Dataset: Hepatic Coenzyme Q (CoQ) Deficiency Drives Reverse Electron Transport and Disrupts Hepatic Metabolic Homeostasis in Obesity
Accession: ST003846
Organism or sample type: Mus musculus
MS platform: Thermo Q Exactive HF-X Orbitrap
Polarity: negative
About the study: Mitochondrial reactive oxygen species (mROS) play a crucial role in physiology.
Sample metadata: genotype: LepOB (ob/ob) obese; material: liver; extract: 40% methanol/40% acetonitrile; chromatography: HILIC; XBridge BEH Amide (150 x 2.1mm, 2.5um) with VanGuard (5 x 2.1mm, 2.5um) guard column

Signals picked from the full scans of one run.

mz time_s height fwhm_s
132.982 281 2.1e4 22
173.958 282 9.6e4 15
196.994 282 9.4e4 25
87.045 282 8.6e4 19
457.993 282 8.2e4 27
226.997 282 7.6e4 21
393.000 282 5.9e4 22
181.917 282 5.2e4 40
328.006 282 4.5e4 19
87.009 282 4.5e4 11
181.966 282 4.5e4 18
311.975 282 4.2e4 19
156.001 282 4.0e4 43
93.035 282 4.0e4 52
458.971 282 3.2e4 19
410.009 282 3.1e4 17
123.991 282 3.1e4 9
205.160 282 2.1e4 19
192.911 282 1.8e4 12
206.943 282 1.7e4 25
387.026 282 1.6e4 10
223.020 284 1.7e5 28
124.032 284 1.3e5 15
232.979 284 6.3e4 25
135.093 284 5.7e4 40
460.143 284 4.5e4 39
123.946 284 3.2e4 5
267.091 284 2.5e4 110
566.993 284 2.5e4 18
155.947 284 2.4e4 26
221.105 284 1.9e4 82
124.070 284 1.8e4 6
238.757 284 1.7e4 15
201.026 285 6.9e4 15
539.996 285 2.9e4 28
130.015 285 1.7e4 18
115.077 286 7.6e4 67
305.023 286 6.8e4 23
182.922 286 6.1e4 25
140.986 286 5.1e4 37
